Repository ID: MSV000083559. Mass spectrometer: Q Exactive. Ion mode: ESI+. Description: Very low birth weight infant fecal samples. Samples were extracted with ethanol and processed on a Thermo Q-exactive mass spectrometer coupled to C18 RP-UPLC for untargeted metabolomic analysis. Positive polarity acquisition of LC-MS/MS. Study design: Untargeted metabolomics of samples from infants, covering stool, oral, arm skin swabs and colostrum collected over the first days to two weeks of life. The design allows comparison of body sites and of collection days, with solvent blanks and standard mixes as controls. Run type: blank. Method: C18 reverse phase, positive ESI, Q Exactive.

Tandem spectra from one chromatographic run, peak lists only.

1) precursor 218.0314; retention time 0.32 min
strong (>30%): 131.0017 149.0123 172.9409 177.0072 190.9525
medium (5-30%): 56.9654 84.9598 87.0442 111.0442 128.9508 146.9614 154.9322 155.0703 167.0227 172.9536 173.0811 195.0178 195.9590 213.9698
weak (<5%): 154.9432 176.9725

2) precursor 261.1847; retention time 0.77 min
strong (>30%): 261.1849
medium (5-30%): 57.0705 90.9769 149.0234 205.1238 237.9079
weak (<5%): 77.0511 84.9597 99.0444 116.0533

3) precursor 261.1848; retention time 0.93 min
strong (>30%): 261.1852
medium (5-30%): 57.0704 90.9769 116.0531 149.0238 220.9061 237.9090
weak (<5%): 80.1058 192.9394 220.9346

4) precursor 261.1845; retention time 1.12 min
strong (>30%): 90.9767 261.1850
medium (5-30%): 57.0704 131.0483 205.1236 237.9085
weak (<5%): 145.0930 172.1174 228.9428

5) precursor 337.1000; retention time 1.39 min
strong (>30%): 184.1698
weak (<5%): 119.4174 138.5338 188.2896 283.3224

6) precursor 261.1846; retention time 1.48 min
strong (>30%): 90.9766 261.1849
medium (5-30%): 57.0704 149.0238 237.9082
weak (<5%): 87.8957 116.0527 117.8632 205.1230

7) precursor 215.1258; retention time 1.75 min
strong (>30%): 215.1260
medium (5-30%): 95.0853 157.0269 181.0857
weak (<5%): 57.9308 84.9600 87.9726 114.9872 141.0002 189.0093 205.1147

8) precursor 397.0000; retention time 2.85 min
strong (>30%): 204.0323 220.0273 267.9941 397.0037
medium (5-30%): 90.1250 90.9771 168.2018 180.0327 205.0354 206.0470 221.0307 260.2962
weak (<5%): 50.9525

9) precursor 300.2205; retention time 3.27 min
strong (>30%): 89.0598 133.0860 283.1745
medium (5-30%): 177.1120 240.2329

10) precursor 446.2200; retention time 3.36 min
strong (>30%): 119.0857 133.0649
medium (5-30%): 69.0339 111.0443 129.0546 135.0807 147.0652 377.2281

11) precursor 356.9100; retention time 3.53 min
strong (>30%): 90.9767 220.9348
medium (5-30%): 288.9210
weak (<5%): 282.1685

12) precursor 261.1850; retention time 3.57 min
strong (>30%): 90.9767 261.1844
medium (5-30%): 57.0704 149.0236
weak (<5%): 220.9359 244.1209

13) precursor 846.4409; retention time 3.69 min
strong (>30%): 119.0856
medium (5-30%): 120.0889 135.0805 415.2119
weak (<5%): 69.0339 107.0855 281.1381

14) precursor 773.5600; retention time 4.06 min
strong (>30%): 59.0496 184.0735
medium (5-30%): 117.0911 175.1333

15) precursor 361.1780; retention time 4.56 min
strong (>30%): 163.0753 361.1775
medium (5-30%): 80.9482 90.9768 105.0335 158.9642
weak (<5%): 64.9778 71.9636 116.0940 199.0729 226.9509 273.1144 293.2646

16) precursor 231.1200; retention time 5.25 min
strong (>30%): 150.0661 231.1230
medium (5-30%): 83.0606 87.9772 90.9764 104.0077 107.0604 118.9489 124.0865 130.0248 148.0870 149.0713 162.9978 173.0296 184.8889 189.1136 190.0970
weak (<5%): 105.0032 125.0708 149.0820 165.9621 172.0863

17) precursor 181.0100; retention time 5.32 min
strong (>30%): 116.9719 139.9879 140.0683
medium (5-30%): 59.0609 98.9613 112.9668 121.0652 136.0864 138.1026 139.0865 139.0978 140.0817 140.9962 141.0648 148.9621 164.0820
weak (<5%): 97.0762 111.9683 121.0758 122.0710 123.0552 123.0917

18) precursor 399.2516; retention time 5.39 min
strong (>30%): 57.0704 83.0856 101.0962 184.0732 184.8892 199.0728 299.1616
medium (5-30%): 55.0547 71.0860 73.0288 80.9480 89.0601 90.9769 98.9843 101.0595 133.0859 143.0099 147.0143 162.9981 182.0490 211.8076 259.9047 264.2694

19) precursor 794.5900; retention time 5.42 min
strong (>30%): 184.0734
medium (5-30%): 86.0966 146.9819

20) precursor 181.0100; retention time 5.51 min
strong (>30%): 116.9719 139.9879
medium (5-30%): 98.9612 136.0869 138.1026 139.0865 139.0977 140.0684 140.0818 140.9960 141.0658 148.9618 164.0820
weak (<5%): 121.0648 171.9777

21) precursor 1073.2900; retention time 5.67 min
strong (>30%): 91.0574 285.0097 299.0609 355.0705 359.0290
medium (5-30%): 73.0472 149.0452 167.0559 223.0633 225.0441 226.0442 239.0964 286.0109 300.0634 356.0711 357.0700 360.0296 371.1009 373.0808
weak (<5%): 106.0171 303.0207 361.0229 735.6593

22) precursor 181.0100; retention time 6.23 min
strong (>30%): 116.9719 139.9879
medium (5-30%): 98.9613 125.9723 140.9959 148.9619 164.0818
weak (<5%): 140.0818 141.0658 171.9778

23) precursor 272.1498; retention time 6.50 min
strong (>30%): 230.1404 272.1502
medium (5-30%): 124.0871 135.0026 162.9978 231.1240 232.0693
weak (<5%): 90.9769 148.0868 149.0712 189.1146 231.1435

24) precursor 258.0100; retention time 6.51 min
strong (>30%): 87.9771 104.0083
medium (5-30%): 90.9768 105.0037 147.0141 148.0094 190.0197

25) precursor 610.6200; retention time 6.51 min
strong (>30%): 281.2946 282.2778 309.3255 310.3086
medium (5-30%): 91.0572 283.2819 299.3048 311.3138 327.3357 355.0696 356.0719 565.5677 566.5657
weak (<5%): 224.1827 427.7578 493.4644 526.0021

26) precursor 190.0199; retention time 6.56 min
strong (>30%): 87.9771 104.0083 105.0037
medium (5-30%): 62.9822 84.0446 107.0604 118.9494 121.9654 125.0710 148.0868 149.0708 149.0824 172.0871 173.0812
weak (<5%): 119.9572 120.9650 136.9596 149.1068

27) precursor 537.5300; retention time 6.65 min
strong (>30%): 281.2947 282.2782
medium (5-30%): 283.2820 299.0605 299.3055 300.3080 537.5327

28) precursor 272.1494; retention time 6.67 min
strong (>30%): 230.1403 272.1502
medium (5-30%): 135.0028 149.0709 162.9981 231.1238 231.1440 232.0695
weak (<5%): 90.9766 124.0871 148.0868 184.8888 232.1263

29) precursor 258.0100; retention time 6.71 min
strong (>30%): 87.9771 104.0084
medium (5-30%): 80.9481 90.9767 105.0037 147.0141 148.0091 190.0199

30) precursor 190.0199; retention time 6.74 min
strong (>30%): 87.9771 104.0083 105.0036
medium (5-30%): 62.9822 84.0444 107.0604 121.9662 125.0710 148.0870 149.0826 172.0872 173.0814
weak (<5%): 118.9492 149.0707 150.1031

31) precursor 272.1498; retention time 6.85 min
strong (>30%): 230.1401 272.1500
medium (5-30%): 135.0030 148.0864 149.0713 162.9977 231.1236 231.1438 232.0692
weak (<5%): 90.9768 124.0869 184.8887 232.1265

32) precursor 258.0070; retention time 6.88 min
strong (>30%): 87.9771 104.0083
medium (5-30%): 80.9480 90.9766 105.0037 147.0141 148.0092 190.0199

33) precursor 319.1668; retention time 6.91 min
strong (>30%): 319.1662
medium (5-30%): 80.9478 82.9451 90.9764 184.8890
weak (<5%): 64.9779 80.8818 87.9772

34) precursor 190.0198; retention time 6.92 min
strong (>30%): 87.9771 104.0083
medium (5-30%): 62.9821 105.0037 107.0605 121.9658 125.0709 148.0868 149.0826 149.1077 172.0870 173.0815
weak (<5%): 84.0446 149.0707

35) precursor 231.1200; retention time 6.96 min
strong (>30%): 150.0662 162.9980 231.1233
medium (5-30%): 83.0606 87.9771 90.9767 104.0084 105.0039 107.0606 148.0871 149.0714 165.9630 189.1138 190.0974
weak (<5%): 118.9495 125.0710 149.0821 167.9612 184.8882

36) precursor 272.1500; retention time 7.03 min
strong (>30%): 230.1403 272.1503
medium (5-30%): 135.0029 149.0708 162.9976 231.1241 231.1439 232.0688
weak (<5%): 90.9769 124.0870 148.0869 190.0976 232.1274

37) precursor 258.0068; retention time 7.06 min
strong (>30%): 87.9771 104.0083
medium (5-30%): 80.9480 90.9766 105.0038 147.0142 148.0094 190.0199

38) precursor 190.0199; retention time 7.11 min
strong (>30%): 87.9771 104.0084 105.0037
medium (5-30%): 62.9822 84.0446 107.0605 121.9660 125.0712 148.0868 149.0703 149.0823 172.0869 173.0811
weak (<5%): 147.0140 149.1075

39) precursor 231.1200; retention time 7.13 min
strong (>30%): 149.0712 150.0662 162.9980 231.1234
medium (5-30%): 83.0606 87.9772 90.9768 104.0084 105.0034 107.0605 148.0871 165.9623 184.8895 189.1138 190.0973
weak (<5%): 118.9491 124.0870

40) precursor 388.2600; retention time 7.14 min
strong (>30%): 89.0599 133.0859 184.8892 252.8769
medium (5-30%): 64.9779 80.9480 124.1274 151.1098 177.1117 371.2293

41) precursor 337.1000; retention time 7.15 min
strong (>30%): 90.9767 158.9642 226.9519 337.1043
medium (5-30%): 213.1144
weak (<5%): 64.9778 172.0864 184.8891 216.0511 296.1507

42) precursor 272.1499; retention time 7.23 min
strong (>30%): 230.1404 272.1503
medium (5-30%): 135.0029 149.0708 162.9979 231.1239 231.1438 232.0694
weak (<5%): 90.9768 148.0870

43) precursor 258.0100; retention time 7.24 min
strong (>30%): 87.9771 104.0084
medium (5-30%): 80.9482 90.9766 105.0037 147.0144 148.0090 190.0200

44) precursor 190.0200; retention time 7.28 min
strong (>30%): 87.9771 104.0083 105.0037
medium (5-30%): 62.9822 84.0445 107.0603 121.9658 125.0710 148.0869 149.0703 149.0823 172.0869 173.0811
weak (<5%): 149.1073 150.1031

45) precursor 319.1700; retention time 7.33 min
strong (>30%): 319.1663
medium (5-30%): 82.9450 90.9766 184.8887
weak (<5%): 64.9780 80.9481 87.9768 101.9997 104.0084 111.8558 113.8527 140.9729

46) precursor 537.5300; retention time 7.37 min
strong (>30%): 282.2781
medium (5-30%): 64.9779 90.9769 281.2940 283.2823 299.0611 299.3050
weak (<5%): 167.0553

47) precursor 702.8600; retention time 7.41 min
strong (>30%): 90.9767 158.9640 226.9519
medium (5-30%): 362.9276
weak (<5%): 59.0496

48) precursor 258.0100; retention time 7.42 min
strong (>30%): 87.9771 104.0083
medium (5-30%): 80.9481 90.9768 105.0037 147.0143 148.0092 190.0202

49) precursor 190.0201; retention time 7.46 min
strong (>30%): 87.9771 104.0083 105.0037
medium (5-30%): 62.9822 107.0604 121.9658 125.0710 148.0867 149.0700 149.0823 172.0870 173.0813
weak (<5%): 84.0446

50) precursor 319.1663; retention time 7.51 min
strong (>30%): 319.1663
medium (5-30%): 82.9451 90.9763 184.8897
weak (<5%): 64.9777 80.9481 86.0410 213.1136

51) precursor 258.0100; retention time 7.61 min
strong (>30%): 87.9771 104.0083
medium (5-30%): 80.9479 90.9768 105.0038 147.0141 148.0092 190.0199
weak (<5%): 155.9648
